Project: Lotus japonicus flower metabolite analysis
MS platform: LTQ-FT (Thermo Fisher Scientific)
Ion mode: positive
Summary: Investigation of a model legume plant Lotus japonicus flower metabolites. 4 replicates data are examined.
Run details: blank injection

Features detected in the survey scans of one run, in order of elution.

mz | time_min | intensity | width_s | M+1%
322.295 | 43.53 | 9.5e3 | 217 | -
271.189 | 43.63 | 5.4e4 | 3 | -
239.148 | 43.70 | 1.5e4 | 3 | -
301.206 | 43.73 | 8.0e3 | 3 | -
306.263 | 43.73 | 7.7e3 | 4 | -
1034.556 | 43.82 | 6.7e3 | 8 | -
294.259 | 43.83 | 1.8e4 | 116 | -
240.181 | 43.98 | 8.1e4 | 3 | -
280.248 | 44.02 | 6.2e3 | 72 | -
250.211 | 44.07 | 2.1e4 | 3 | -
266.228 | 44.14 | 7.2e3 | 58 | -
225.188 | 44.19 | 2.7e4 | 3 | -
432.281 | 44.20 | 5.6e3 | 4 | -
240.181 | 44.24 | 7.6e4 | 3 | -
250.209 | 44.27 | 6.0e3 | 32 | -
329.237 | 44.32 | 4.7e3 | 7 | -
294.259 | 44.47 | 1.6e4 | 21 | -
239.149 | 44.52 | 4.8e3 | 45 | -
296.272 | 44.54 | 7.7e3 | 2 | -
306.264 | 44.76 | 5.9e3 | 4 | -
240.182 | 44.84 | 6.4e4 | 3 | -
271.190 | 44.88 | 6.0e4 | 4 | -
283.175 | 44.89 | 9.0e3 | 2 | -
301.203 | 44.94 | 1.1e4 | 3 | -
432.281 | 44.96 | 5.1e3 | 3 | -
329.238 | 45.03 | 6.5e3 | 3 | -
294.259 | 45.06 | 1.7e4 | 82 | -
250.209 | 45.11 | 2.0e4 | 3 | -
436.342 | 45.20 | 1.2e4 | 274 | -
239.149 | 45.22 | 5.2e3 | 14 | -
345.231 | 45.23 | 6.0e3 | 4 | -
207.160 | 45.26 | 5.6e4 | 3 | -
301.206 | 45.30 | 1.0e4 | 3 | -
283.177 | 45.33 | 9.6e3 | 3 | -
250.210 | 45.50 | 2.3e4 | 3 | -
391.284 | 45.52 | 1.2e4 | 129 | -
266.228 | 45.59 | 7.2e3 | 88 | -
306.264 | 45.62 | 5.9e3 | 8 | -
432.280 | 45.68 | 6.4e3 | 4 | -
240.180 | 45.76 | 8.7e4 | 3 | -
285.209 | 45.85 | 1.5e4 | 4 | -
329.236 | 45.91 | 6.7e3 | 6 | -
240.181 | 46.00 | 8.5e4 | 3 | -
329.235 | 46.11 | 5.2e3 | 4 | -
294.259 | 46.12 | 1.7e4 | 4 | -
207.158 | 46.13 | 5.2e4 | 3 | -
239.149 | 46.18 | 1.2e4 | 3 | -
267.236 | 46.20 | 2.3e4 | 1126 | -
294.259 | 46.28 | 1.7e4 | 19 | -
207.159 | 46.33 | 1.2e4 | 30 | -
306.265 | 46.41 | 8.0e3 | 3 | -
240.179 | 46.56 | 8.0e4 | 3 | -
250.207 | 46.59 | 2.2e4 | 4 | -
611.185 | 46.63 | 4.8e3 | 10 | -
250.210 | 46.66 | 1.9e4 | 4 | -
240.182 | 46.68 | 7.7e4 | 4 | -
271.187 | 46.68 | 6.4e4 | 3 | -
372.259 | 46.75 | 1.2e4 | 16 | -
266.228 | 46.76 | 7.6e3 | 16 | -
294.259 | 46.80 | 1.7e4 | 19 | -
280.248 | 46.82 | 6.2e3 | 16 | -
224.187 | 46.83 | 2.0e5 | 3 | -
306.263 | 46.88 | 9.6e3 | 5 | -
294.259 | 46.93 | 1.6e4 | 13 | -
285.210 | 46.93 | 5.1e3 | 16 | -
301.206 | 46.95 | 6.5e3 | 4 | -
253.220 | 46.95 | 9.5e3 | 23 | -
322.295 | 46.97 | 8.2e3 | 23 | -
391.284 | 46.98 | 8.8e3 | 24 | -
207.158 | 47.00 | 5.5e4 | 3 | -
285.210 | 47.05 | 6.2e3 | 5 | -
256.176 | 47.17 | 5.0e4 | 3 | -
611.186 | 47.17 | 5.5e3 | 10 | -
436.342 | 47.17 | 9.5e3 | 121 | -
345.230 | 47.24 | 4.9e3 | 4 | -
280.248 | 47.26 | 4.9e3 | 32 | -
306.264 | 47.29 | 9.7e3 | 4 | -
391.284 | 47.39 | 9.4e3 | 71 | -
306.265 | 47.42 | 7.8e3 | 7 | -
285.211 | 47.53 | 1.4e4 | 3 | -
224.186 | 47.58 | 2.6e4 | 45 | -
432.281 | 47.59 | 4.9e3 | 7 | -
388.254 | 47.62 | 1.6e4 | 35 | -
267.236 | 47.63 | 2.1e4 | 173 | -
301.204 | 47.64 | 8.4e3 | 6 | -
250.209 | 47.64 | 6.8e3 | 34 | -
329.237 | 47.65 | 5.4e3 | 7 | -
306.264 | 47.67 | 9.2e3 | 7 | -
252.217 | 47.71 | 1.2e5 | 275 | -
294.259 | 47.71 | 1.8e4 | 172 | -
240.180 | 47.74 | 6.4e4 | 3 | -
239.148 | 47.74 | 1.9e4 | 3 | -
241.183 | 47.77 | 1.2e4 | 3 | -
322.295 | 47.81 | 8.3e3 | 121 | -
241.182 | 47.82 | 9.1e3 | 2 | -
224.186 | 47.93 | 2.3e4 | 33 | -
611.183 | 47.96 | 5.0e3 | 5 | -
250.209 | 48.03 | 1.9e4 | 3 | -
610.185 | 48.06 | 1.1e4 | 121 | -
345.231 | 48.09 | 4.7e3 | 20 | -
250.209 | 48.11 | 1.9e4 | 3 | -
280.248 | 48.13 | 5.6e3 | 21 | -
301.206 | 48.20 | 1.1e4 | 3 | -
240.181 | 48.29 | 7.1e4 | 3 | -
372.259 | 48.34 | 1.1e4 | 121 | -
296.269 | 48.35 | 1.3e4 | 3 | -
239.147 | 48.37 | 1.7e4 | 3 | -
301.204 | 48.37 | 1.0e4 | 3 | -
611.186 | 48.44 | 5.5e3 | 10 | -
329.236 | 48.56 | 7.2e3 | 3 | -
266.228 | 48.56 | 7.6e3 | 116 | -
272.192 | 48.64 | 1.1e4 | 4 | -
296.269 | 48.72 | 7.1e3 | 5 | -
432.282 | 48.74 | 7.0e3 | 3 | -
391.284 | 48.77 | 9.9e3 | 48 | -
301.203 | 48.79 | 9.6e3 | 3 | -
207.160 | 48.85 | 5.5e4 | 3 | -
253.221 | 48.89 | 2.1e4 | 3 | -
250.209 | 48.89 | 2.1e4 | 3 | -
329.236 | 48.94 | 5.2e3 | 4 | -
280.248 | 48.94 | 5.1e3 | 4 | -
285.210 | 49.08 | 1.1e4 | 30 | -
239.148 | 49.18 | 1.8e4 | 4 | -
271.190 | 49.24 | 6.6e4 | 3 | -
345.231 | 49.24 | 7.0e3 | 5 | -
296.269 | 49.33 | 1.1e4 | 3 | -
391.284 | 49.43 | 1.0e4 | 49 | -
266.228 | 49.45 | 7.2e3 | 18 | -
611.184 | 49.45 | 5.4e3 | 14 | -
207.159 | 49.46 | 7.1e4 | 3 | -
436.342 | 49.48 | 9.7e3 | 49 | -
239.149 | 49.48 | 4.8e3 | 7 | -
250.209 | 49.51 | 2.0e4 | 3 | -
285.210 | 49.51 | 1.4e4 | 9 | -
296.271 | 49.51 | 8.9e3 | 3 | -
610.185 | 49.52 | 9.2e3 | 49 | -
432.280 | 49.62 | 5.0e3 | 9 | -
240.179 | 49.63 | 7.1e4 | 3 | -
328.233 | 49.67 | 4.0e4 | 172 | -
300.201 | 49.68 | 6.4e4 | 3 | -
388.254 | 49.69 | 1.3e4 | 46 | -
253.221 | 49.70 | 1.7e4 | 3 | -
301.204 | 49.72 | 6.6e3 | 5 | -
256.175 | 49.75 | 6.7e4 | 3 | -
207.160 | 49.78 | 5.3e4 | 3 | -
344.229 | 49.78 | 4.5e4 | 5 | 13
306.264 | 49.86 | 8.5e3 | 12 | -
224.186 | 49.86 | 2.5e4 | 95 | -
372.259 | 49.87 | 9.7e3 | 49 | -
345.232 | 49.92 | 5.9e3 | 4 | -
266.228 | 49.92 | 7.3e3 | 32 | -
240.180 | 49.99 | 7.0e4 | 5 | -
661.493 | 50.16 | 2.1e4 | 2 | -
391.285 | 50.16 | 3.5e4 | 7 | -
860.673 | 50.16 | 1.1e4 | 5 | -
413.268 | 50.18 | 3.3e4 | 10 | -
803.549 | 50.18 | 2.4e4 | 4 | 55
